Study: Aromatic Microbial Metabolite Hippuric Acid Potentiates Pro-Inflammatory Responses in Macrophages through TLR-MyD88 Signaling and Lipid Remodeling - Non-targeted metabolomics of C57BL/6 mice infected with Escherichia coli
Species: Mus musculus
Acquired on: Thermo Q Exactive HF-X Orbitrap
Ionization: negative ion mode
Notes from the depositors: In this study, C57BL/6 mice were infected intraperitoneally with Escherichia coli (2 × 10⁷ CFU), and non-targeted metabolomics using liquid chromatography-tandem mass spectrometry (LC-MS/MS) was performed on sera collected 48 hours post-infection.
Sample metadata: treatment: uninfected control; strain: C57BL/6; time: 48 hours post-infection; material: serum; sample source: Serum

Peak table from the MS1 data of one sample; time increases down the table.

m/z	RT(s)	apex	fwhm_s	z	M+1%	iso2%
94.9927	1095	1.0e6	5	-	-	-
121.0295	1096	1.4e6	9	-	-	-
115.0764	1096	1.2e6	5	-	-	-
101.0607	1096	1.1e6	8	-	-	-
89.0244	1097	5.6e5	18	-	-	-
86.9747	1100	2.0e6	5	-	-	-
249.8849	1100	2.5e5	134	-	-	-
234.9359	1101	1.5e6	14	-	-	-
100.9856	1102	6.5e5	30	-	-	-
143.1077	1103	1.7e6	16	-	-	-
174.9524	1103	5.7e5	44	-	-	-
93.0346	1105	3.2e6	7	-	-	-
91.0221	1105	2.1e6	13	-	-	-
87.0451	1105	8.3e5	17	-	-	-
121.0294	1107	1.5e6	11	-	-	-
115.0764	1108	1.2e6	33	-	-	-
101.0608	1109	1.2e6	9	-	-	-
73.0295	1109	5.7e5	38	-	-	-
74.9938	1109	2.8e5	142	-	-	-
91.0221	1110	2.1e6	8	-	-	-
234.9360	1110	1.5e6	13	-	-	-
191.0198	1112	2.3e6	14	-	-	-
196.8949	1112	3.5e5	117	-	-	-
572.8252	1112	2.8e5	99	-	-	-
157.1233	1115	1.7e6	5	-	-	-
124.0403	1115	3.2e5	121	-	-	-
93.0346	1116	3.2e6	15	-	-	-
86.9747	1116	2.2e6	32	-	-	-
78.9591	1116	1.2e6	19	-	-	-
216.9254	1116	9.7e5	130	-	-	-
176.9608	1116	8.2e5	127	-	-	-
174.9531	1117	5.4e5	28	-	-	-
351.9242	1117	3.0e5	93	-	-	-
174.9523	1119	6.2e5	36	-	-	-
374.8669	1119	3.5e5	93	-	-	-
272.9243	1119	3.3e5	85	-	-	-
174.9625	1119	2.7e5	44	-	-	-
143.1077	1120	1.8e6	6	-	-	-
234.9360	1120	1.5e6	16	-	-	-
94.9929	1120	1.1e6	27	-	-	-
526.8852	1121	1.2e6	82	-	-	-
175.9600	1121	7.0e5	142	-	-	-
372.8907	1121	5.3e5	99	-	-	-
396.8609	1121	3.4e5	108	-	-	-
200.9532	1121	2.6e5	135	-	-	-
116.9285	1122	2.3e6	24	-	-	-
78.9591	1122	1.1e6	13	-	-	-
96.9697	1122	1.0e6	6	-	-	-
171.1392	1122	7.6e5	89	-	-	-
358.9068	1122	2.9e5	84	-	-	-
101.0608	1124	1.2e6	6	-	-	-
157.1234	1126	1.8e6	16	-	-	-
406.8406	1127	2.5e5	69	-	-	-
121.0295	1128	1.5e6	23	-	-	-
94.9930	1128	1.3e6	17	-	-	-
374.8789	1128	1.3e6	74	-	-	-
191.0198	1129	2.1e6	17	-	-	-
143.1077	1129	1.9e6	14	-	-	-
101.0608	1129	1.2e6	10	-	-	-
550.8434	1129	3.5e5	67	-	-	-
352.9250	1129	3.1e5	96	-	-	-
248.8871	1129	2.9e5	122	-	-	-
548.8548	1129	2.8e5	77	1	33	-
214.9368	1130	1.2e6	35	-	-	-
392.8773	1130	1.2e6	97	-	-	-
129.0921	1130	7.3e5	46	-	-	-
91.0221	1132	2.1e6	35	-	-	-
171.1392	1132	7.3e5	13	-	-	-
94.9903	1132	5.6e5	15	-	-	-
93.0346	1135	3.1e6	10	-	-	-
252.9342	1136	9.1e5	129	-	-	-
330.9116	1136	3.0e5	121	1	11	-
101.0608	1137	1.0e6	14	-	-	-
94.9930	1138	1.2e6	8	-	-	-
192.9113	1138	2.9e5	7	-	-	-
117.9286	1140	7.7e5	7	-	-	-
90.9714	1141	3.4e5	138	-	-	-
87.0452	1142	8.0e5	7	-	-	-
90.9336	1142	3.1e5	150	-	-	-
195.9059	1143	1.4e6	54	1	8	3
192.9115	1143	4.1e5	56	-	-	-
171.1391	1144	6.6e5	5	-	-	-
114.9341	1144	4.3e5	16	-	-	-
76.9701	1144	3.3e5	7	-	-	-
265.1482	1145	5.4e5	18	1	13	-
78.9591	1145	2.6e5	9	-	-	-
118.9269	1145	2.4e5	16	-	-	-
100.9856	1149	7.0e5	22	-	-	-
163.1130	1150	1.9e6	5	-	-	-
91.0221	1151	2.1e6	13	-	-	-
157.1234	1151	1.8e6	20	-	-	-
73.0295	1151	5.9e5	31	-	-	-
258.9132	1151	2.9e5	28	-	-	-
93.0346	1153	3.1e6	5	-	-	-
78.9591	1153	2.9e5	5	-	-	-
84.0091	1155	2.3e6	54	-	-	-
325.1846	1156	4.8e5	18	-	-	-
311.1690	1156	4.7e5	18	1	16	-
170.9970	1156	3.3e5	169	-	-	-
115.0765	1157	1.3e6	10	-	-	-
